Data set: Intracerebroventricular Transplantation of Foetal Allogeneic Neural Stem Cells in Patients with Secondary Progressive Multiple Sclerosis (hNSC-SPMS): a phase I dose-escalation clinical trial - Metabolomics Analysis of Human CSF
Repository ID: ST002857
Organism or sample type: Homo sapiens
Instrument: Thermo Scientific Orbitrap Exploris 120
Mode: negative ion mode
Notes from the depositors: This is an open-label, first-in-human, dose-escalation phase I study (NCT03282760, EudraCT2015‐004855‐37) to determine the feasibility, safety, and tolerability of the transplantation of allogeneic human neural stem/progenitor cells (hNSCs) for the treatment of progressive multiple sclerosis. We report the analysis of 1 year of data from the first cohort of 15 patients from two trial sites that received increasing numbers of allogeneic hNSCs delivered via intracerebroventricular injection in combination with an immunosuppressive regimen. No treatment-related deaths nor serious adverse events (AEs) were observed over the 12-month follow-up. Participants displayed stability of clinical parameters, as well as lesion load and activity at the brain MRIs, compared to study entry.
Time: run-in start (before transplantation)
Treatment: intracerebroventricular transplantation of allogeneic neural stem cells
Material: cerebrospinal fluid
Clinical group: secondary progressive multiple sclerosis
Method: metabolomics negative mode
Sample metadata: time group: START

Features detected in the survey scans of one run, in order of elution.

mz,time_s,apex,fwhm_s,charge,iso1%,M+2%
317.0546,149,3.1e5,2,-,-,-
775.2015,149,2.2e5,2,1,53,38
160.9375,149,1.6e5,4,-,-,-
586.0576,149,1.5e5,5,-,-,-
509.0102,149,9.1e4,2,-,-,-
357.0681,149,1.7e5,2,-,-,-
449.0985,149,8.9e4,2,-,-,-
463.1132,150,2.5e5,1,-,-,-
248.5817,150,1.3e5,6,-,-,-
593.1224,150,1.2e5,6,-,-,-
118.0159,150,9.8e4,5,-,-,-
446.2421,150,8.0e4,6,-,-,-
271.2279,150,3.0e5,2,-,-,-
525.2013,150,2.5e5,6,1,40,-
306.1967,150,1.9e5,4,-,-,-
932.1311,150,1.5e5,7,-,-,-
269.2122,150,1.4e5,2,-,-,-
649.0526,150,1.3e5,1,-,-,-
377.0214,150,8.6e4,2,-,-,-
955.1209,150,7.5e4,3,-,-,-
651.0497,150,7.4e4,1,-,-,-
351.2027,150,6.8e5,6,1,22,12
283.2643,150,3.6e5,6,1,25,-
327.0941,150,3.0e5,1,-,-,-
371.0658,150,2.7e5,3,1,21,-
451.0574,150,2.6e5,2,-,-,-
417.3221,150,2.1e5,6,-,-,-
307.1944,150,1.9e5,6,-,-,-
293.1793,150,1.4e5,4,-,-,-
793.5792,150,1.3e5,2,-,-,-
535.4027,150,1.3e5,5,-,-,-
474.3878,150,1.2e5,5,-,-,-
361.2780,150,9.4e4,2,-,-,-
462.1158,150,8.1e4,5,-,-,-
539.3263,150,7.1e4,5,-,-,-
551.3627,150,6.8e4,2,-,-,-
341.1740,151,1.3e6,7,-,-,-
645.1304,151,1.2e6,2,1,48,56
493.0696,151,1.1e6,1,1,39,17
357.0138,151,9.4e5,2,1,19,13
417.3406,151,6.1e5,6,1,20,-
510.0599,151,6.1e5,1,1,34,16
445.0848,151,5.3e5,2,1,35,-
343.1710,151,4.9e5,8,1,11,-
487.0341,151,4.8e5,1,-,-,-
579.1248,151,2.8e5,2,-,-,-
536.3807,151,2.2e5,7,-,-,-
512.3619,151,2.0e5,6,-,-,-
594.3757,151,1.4e5,2,-,-,-
403.3248,151,1.3e5,4,-,-,-
180.0336,151,1.3e5,4,-,-,-
672.1493,151,1.2e5,4,1,55,41
819.5951,151,1.2e5,5,-,-,-
943.1840,151,1.1e5,4,-,-,-
677.5494,151,1.0e5,4,-,-,-
902.5217,151,9.9e4,4,1,77,-
405.3042,151,9.7e4,6,-,-,-
163.0400,151,9.5e4,5,-,-,-
255.0877,151,8.8e4,4,-,-,-
277.0514,151,8.4e4,4,-,-,-
485.2712,151,8.3e4,4,-,-,-
709.0559,151,8.0e4,2,-,-,-
527.2532,151,7.9e4,5,-,-,-
565.1086,151,7.7e4,2,-,-,-
583.0290,151,6.5e4,2,-,-,-
559.0388,151,8.4e5,1,1,42,55
613.0756,151,2.6e5,1,-,-,-
723.1082,151,2.2e5,2,1,62,65
945.1822,151,1.2e5,4,-,-,-
142.0203,151,9.9e4,6,-,-,-
147.9465,151,9.5e4,5,-,-,-
669.2982,151,8.5e4,5,-,-,-
673.0790,151,8.1e4,3,-,-,-
263.2016,151,7.5e5,1,-,-,-
226.0073,151,3.2e5,3,-,-,-
259.1191,151,3.1e5,1,-,-,-
385.1459,151,3.0e5,1,-,-,-
277.1297,151,3.0e5,1,-,-,-
593.4974,151,2.1e5,1,-,-,-
275.0363,151,1.5e5,6,-,-,-
707.0943,151,1.3e5,2,1,54,-
134.0472,151,7.4e4,2,-,-,-
555.4815,151,6.2e5,1,1,40,-
597.0811,151,4.7e5,2,1,58,33
633.0577,151,4.3e5,2,1,36,42
669.1206,151,2.7e5,3,1,59,46
573.0909,151,2.6e5,2,1,41,58
705.0973,151,2.1e5,2,-,-,-
256.2364,151,1.3e5,3,-,-,-
299.2018,151,1.3e5,1,-,-,-
307.1891,151,1.2e5,1,-,-,-
804.5761,151,8.1e4,2,-,-,-
600.1098,152,1.2e5,2,-,-,-
281.2487,152,1.1e5,5,-,-,-
391.2887,152,1.1e5,6,-,-,-
377.2992,152,1.1e5,5,-,-,-
467.2322,152,1.1e5,6,-,-,-
537.1143,152,8.8e4,2,-,-,-
451.2914,152,7.1e4,4,-,-,-
367.2221,152,7.1e4,6,-,-,-
89.0244,152,5.6e5,10,-,-,-
166.9937,152,3.1e5,9,-,-,-
392.3173,152,1.2e5,6,-,-,-
393.2959,152,9.8e4,5,-,-,-
809.0441,152,9.5e4,2,-,-,-
471.2638,152,7.7e4,4,-,-,-
227.2017,152,7.7e4,3,-,-,-
653.4591,152,6.8e4,5,-,-,-
367.2154,152,2.2e5,6,-,-,-
129.0557,152,1.3e5,4,-,-,-
846.6192,152,9.4e4,5,-,-,-
372.2940,152,6.7e4,3,-,-,-
347.2438,152,1.1e6,1,1,21,-
659.0814,152,8.5e5,1,1,49,29
662.0559,152,6.4e5,1,1,61,34
716.9961,152,2.9e5,1,1,57,-
509.0103,152,2.7e5,1,-,-,-
595.1018,152,2.3e5,2,1,52,41
645.0660,152,2.2e5,1,-,-,-
579.0675,152,1.6e5,2,-,-,-
366.2176,152,1.4e5,2,-,-,-
261.1343,152,7.7e4,1,-,-,-
575.0702,153,1.2e6,1,1,34,56
567.0883,153,9.5e5,1,1,40,30
557.0595,153,9.3e5,1,1,40,62
602.0890,153,3.6e5,1,1,47,-
761.3282,153,2.1e5,1,-,-,-
539.0933,153,1.2e5,1,-,-,-
687.5782,153,8.5e4,1,-,-,-
768.5313,153,7.6e4,5,-,-,-
132.9002,153,6.9e4,4,-,-,-
213.1860,153,9.1e5,1,1,15,-
575.1748,153,2.6e5,1,-,-,-
543.4814,153,2.5e5,2,-,-,-
329.2882,153,1.6e5,5,-,-,-
469.2923,153,1.0e5,2,-,-,-
201.9575,153,9.4e4,6,-,-,-
135.0425,153,8.0e4,2,-,-,-
376.0240,153,7.7e4,5,-,-,-
221.0668,153,7.4e4,4,-,-,-
279.1636,153,6.9e4,5,-,-,-
487.0343,153,5.2e5,1,-,-,-
511.0785,153,3.6e5,1,-,-,-
652.0860,153,2.4e5,1,-,-,-
933.1291,153,1.2e5,1,-,-,-
677.1087,153,1.1e5,1,-,-,-
571.1117,153,8.4e4,5,-,-,-
510.0598,154,7.3e5,1,1,30,-
650.0892,154,4.6e5,1,-,-,-
659.0270,154,4.3e5,2,1,52,36
226.0072,154,3.8e5,1,-,-,-
227.0046,154,2.3e5,1,-,-,-
787.0512,154,2.3e5,1,-,-,-
526.0593,154,1.3e5,2,-,-,-
407.1568,154,7.7e4,3,-,-,-
256.8464,154,6.5e4,3,-,-,-
785.0534,154,3.3e5,1,-,-,-
451.0578,154,1.8e5,1,-,-,-
101.0244,154,1.6e5,8,-,-,-
553.1090,154,1.0e6,1,-,-,-
671.0452,154,7.3e5,1,1,59,-
450.0430,154,5.4e5,1,-,-,-
451.0406,154,4.9e5,2,-,-,-
377.0035,154,3.6e5,1,-,-,-
159.9393,154,6.3e5,29,-,-,-
74.9900,154,6.2e5,2,-,-,-
300.0258,154,6.1e5,2,-,-,-
525.0768,154,5.6e5,1,-,-,-
74.9908,154,4.9e5,2,-,-,-
555.1064,154,3.6e5,1,-,-,-
156.9447,154,2.4e5,4,-,-,-
725.0868,155,1.5e6,2,1,50,80
227.0218,155,1.2e6,1,-,-,-
150.0091,155,1.2e6,2,-,-,-
285.0652,155,9.8e5,1,-,-,-
211.0464,155,7.5e5,1,-,-,-
671.0996,155,6.8e5,3,-,-,-
519.3906,155,6.2e5,2,-,-,-
299.0988,155,5.9e5,2,-,-,-
359.0474,155,5.7e5,1,-,-,-
929.1324,155,5.1e5,4,-,-,-
672.1003,155,5.0e5,2,-,-,-
242.0382,155,3.5e5,2,-,-,-
312.1721,155,3.0e5,5,-,-,-
611.3837,155,3.0e5,3,-,-,-
393.1047,155,1.7e5,3,-,-,-
226.0617,155,9.8e5,2,-,-,-
91.0211,155,8.4e5,2,-,-,-
593.3730,155,5.7e5,1,-,-,-
844.6067,155,4.9e5,3,1,57,-
68.9958,155,4.1e5,19,-,-,-
103.0401,155,3.6e5,2,-,-,-
160.0377,155,2.6e5,2,-,-,-
115.0037,155,2.0e5,4,-,-,-
893.1562,155,1.2e6,9,1,77,-
136.8631,155,7.1e5,2,-,-,-
897.1849,155,4.2e5,2,1,73,-
803.1065,155,4.2e5,6,-,-,-
473.3850,155,3.9e5,7,-,-,-
805.1047,155,3.4e5,5,-,-,-
676.1077,155,8.6e5,1,1,41,-
595.1021,155,6.7e5,1,1,45,-
543.4815,155,6.4e5,1,-,-,-
297.1530,155,5.0e5,19,-,-,-
297.2435,155,4.4e5,2,-,-,-
533.3519,155,4.4e5,3,-,-,-
587.3393,155,3.2e5,3,-,-,-
818.5917,155,2.9e5,12,-,-,-
943.1845,155,2.7e5,1,1,59,-
536.3807,155,2.5e5,2,-,-,-
445.2391,156,6.7e5,3,-,-,-
930.1327,156,4.5e5,3,1,75,-
283.2643,156,4.4e5,10,-,-,-
136.8917,156,4.0e5,2,-,-,-
227.2018,156,3.2e5,1,-,-,-
611.3290,156,2.5e5,1,-,-,-
677.5497,156,2.1e5,1,-,-,-
443.2591,156,1.8e5,1,-,-,-
954.1236,156,1.6e5,2,-,-,-
135.8948,156,1.5e5,2,-,-,-
617.4824,156,1.4e5,2,-,-,-
315.0818,156,1.4e5,2,-,-,-
391.3148,156,9.5e5,11,-,-,-
392.3094,156,2.7e5,7,-,-,-
645.1303,156,2.5e5,1,-,-,-
897.1532,156,2.1e5,5,-,-,-
366.2222,156,2.0e5,2,-,-,-
669.1751,156,1.9e5,2,-,-,-
720.1497,156,1.7e5,2,-,-,-
525.2010,156,1.6e5,2,-,-,-
293.1793,156,1.2e5,1,-,-,-
393.2961,156,9.4e4,4,-,-,-
673.0793,156,8.9e4,1,-,-,-
351.0521,156,8.2e4,4,-,-,-
167.8367,156,7.9e4,2,-,-,-
955.1753,156,6.6e4,2,-,-,-
376.2974,157,9.6e5,11,-,-,-
519.1037,157,4.1e5,2,1,50,32
301.0233,157,2.6e5,1,-,-,-
425.0710,157,2.3e5,6,-,-,-
377.2903,157,1.6e5,10,-,-,-
709.0560,157,1.5e5,2,1,43,-
160.9375,157,1.5e5,6,-,-,-
367.2154,157,1.4e5,2,-,-,-
609.1537,157,1.3e5,2,-,-,-
469.2925,157,1.0e5,2,-,-,-
669.1202,157,6.5e4,1,-,-,-
445.0848,157,1.4e6,1,1,36,-
513.0877,157,8.0e5,1,1,38,49
537.1322,157,5.4e5,1,1,35,14
357.0137,157,4.1e5,4,1,25,-
387.0609,157,3.4e5,1,-,-,-
477.1111,157,3.1e5,1,-,-,-
659.0274,157,2.5e5,1,1,39,-
655.4215,157,2.2e5,1,-,-,-
785.0538,157,1.9e5,1,1,56,72
864.0729,157,1.8e5,4,-,-,-
520.3935,157,1.3e5,4,-,-,-
956.1509,157,1.3e5,4,-,-,-
946.1834,157,9.8e4,1,-,-,-
357.0503,157,9.6e4,2,-,-,-
359.0475,157,8.7e4,2,-,-,-
306.1965,157,8.4e4,2,-,-,-
282.9951,157,8.1e4,3,-,-,-
573.0909,157,1.3e6,3,1,40,51
647.1099,157,1.2e6,1,1,56,60
861.0750,157,4.5e5,5,-,-,-
674.1284,157,3.0e5,1,-,-,-
600.1098,157,2.7e5,4,1,56,36
676.1264,157,1.1e5,1,-,-,-
275.0364,157,1.1e5,4,-,-,-
389.0765,157,6.5e5,1,1,31,13
167.0201,157,2.2e5,1,-,-,-
507.0852,157,2.1e5,1,1,33,-
724.1076,157,7.4e4,1,-,-,-
493.0697,157,6.7e4,1,-,-,-
616.1047,158,9.1e5,2,1,37,23
391.0194,158,7.6e5,1,1,19,17
449.0436,158,5.9e5,2,1,36,-
595.1017,158,4.6e5,2,1,53,-
377.0037,158,1.8e5,2,-,-,-
509.0646,158,1.1e5,2,-,-,-
318.9799,158,1.1e5,2,-,-,-
261.9846,158,1.0e5,5,-,-,-
112.9550,158,1.0e5,10,-,-,-
110.9757,158,8.6e4,4,-,-,-
806.1347,158,1.4e6,5,1,69,52
789.1445,158,8.9e5,4,1,75,51
671.0998,158,8.4e5,1,-,-,-
895.1548,158,7.3e5,9,1,58,-
748.1343,158,4.8e5,11,-,-,-
862.0756,158,4.1e5,4,1,80,-
613.0760,158,4.1e5,1,1,52,48
676.1078,158,4.0e5,1,1,54,29
553.1092,158,3.9e5,2,1,45,-
649.0529,158,3.6e5,1,1,42,72
681.2967,158,3.6e5,1,1,47,-
804.1068,158,3.5e5,5,-,-,-
753.2260,158,3.2e5,1,-,-,-
673.0973,158,3.2e5,1,-,-,-
752.1062,158,3.2e5,1,-,-,-
467.1235,158,2.7e5,1,-,-,-
581.1040,158,2.5e5,2,1,41,-
227.2017,158,2.3e5,2,-,-,-
82.9542,158,2.2e5,11,-,-,-
671.0450,158,2.1e5,2,1,51,-
327.2330,158,1.8e5,1,-,-,-
535.0985,158,1.7e5,1,-,-,-
731.0475,158,1.6e5,1,1,69,-
433.0119,158,1.6e5,1,-,-,-
93.0206,158,1.4e5,4,-,-,-
451.0226,158,1.4e5,1,-,-,-
811.1309,158,1.3e5,2,-,-,-
535.4129,158,1.0e5,7,-,-,-
698.2861,158,9.4e4,1,-,-,-
341.1965,158,9.4e4,4,-,-,-
545.0618,158,8.0e4,2,-,-,-
671.2677,158,2.9e5,1,-,-,-
171.1027,158,1.5e5,1,-,-,-
233.1911,158,9.3e4,1,-,-,-
537.1143,159,1.7e5,2,-,-,-
865.0724,159,8.4e4,4,-,-,-
359.0109,159,8.3e4,3,-,-,-
65.0145,159,4.7e5,12,-,-,-
569.4970,159,2.4e5,1,1,36,-
819.1366,159,1.1e5,2,1,73,-
155.8742,159,7.3e4,4,-,-,-
647.1097,159,1.3e6,1,1,51,64
674.1281,159,4.5e5,1,1,54,39
298.0463,159,3.9e5,2,-,-,-
315.0579,159,2.7e5,2,-,-,-
657.1386,159,2.6e5,1,-,-,-
241.0389,159,1.8e5,3,-,-,-
298.0508,159,1.5e5,1,-,-,-
329.2883,159,1.1e5,7,-,-,-
349.0551,159,1.3e5,5,-,-,-
611.1329,159,1.1e5,1,-,-,-
377.2990,159,1.1e5,5,-,-,-
227.0148,159,8.9e4,4,-,-,-
158.8710,159,7.6e4,1,-,-,-
537.1321,160,7.0e5,1,1,32,22
725.0871,160,1.3e6,1,1,49,69
375.2755,160,6.0e5,1,1,19,-
752.1055,160,2.7e5,1,-,-,-
513.0877,160,5.0e5,1,1,33,52
248.0799,160,3.2e5,11,-,-,-
477.1110,160,2.4e5,1,-,-,-
84.9512,160,6.9e4,4,-,-,-
789.0345,161,6.6e5,1,-,-,-
265.1479,161,5.4e5,10,1,16,-
129.0557,161,2.6e5,2,-,-,-
87.0088,161,2.4e5,21,-,-,-
403.2887,161,1.5e5,2,-,-,-
581.0491,161,1.3e5,4,-,-,-
217.8539,161,1.3e5,3,-,-,-
284.2676,161,1.1e5,5,-,-,-
463.3277,161,1.1e5,1,-,-,-
256.2364,161,9.6e4,8,-,-,-
221.0669,161,8.4e4,3,-,-,-
129.0194,161,8.3e4,5,-,-,-
349.0728,161,6.5e5,2,1,25,18
659.0272,161,5.9e5,1,1,63,50
521.1374,161,4.7e5,2,1,36,21
593.1768,161,3.8e5,1,1,56,-
103.0401,161,3.4e5,2,-,-,-
375.1138,161,3.3e5,2,-,-,-
143.9914,161,3.2e5,1,-,-,-
275.0545,161,3.1e5,1,-,-,-
418.3442,161,2.5e5,1,-,-,-
753.1042,161,2.4e5,2,1,65,-
163.0401,161,2.3e5,2,-,-,-
786.0538,161,2.3e5,2,-,-,-
101.0244,161,2.3e5,10,-,-,-
128.0353,161,2.3e5,2,-,-,-
103.0037,161,2.2e5,2,-,-,-
317.0370,161,2.1e5,1,-,-,-
410.9954,161,2.1e5,1,-,-,-
449.0978,161,1.9e5,1,-,-,-
121.0295,161,1.8e5,2,-,-,-
408.9977,161,1.7e5,1,-,-,-
161.9136,161,1.6e5,2,-,-,-
340.2033,161,1.4e5,7,-,-,-
138.8602,161,1.4e5,11,-,-,-
585.5286,161,1.3e5,1,-,-,-
201.9575,161,1.3e5,4,-,-,-
884.1121,161,1.2e5,4,-,-,-
100.9336,161,1.1e5,6,-,-,-
846.6190,161,1.1e5,11,-,-,-
277.0513,161,1.1e5,2,-,-,-
159.9425,161,1.1e5,8,-,-,-
156.9909,161,1.1e5,3,-,-,-
157.1234,161,1.1e5,10,-,-,-
298.1563,161,1.0e5,7,-,-,-
143.0714,161,1.0e5,3,-,-,-
131.0350,161,1.0e5,2,-,-,-
469.2922,161,1.0e5,4,-,-,-
375.0421,161,9.2e4,2,-,-,-
826.1431,161,7.8e4,5,-,-,-
383.1569,161,7.7e4,3,-,-,-
157.0870,161,7.6e4,5,-,-,-
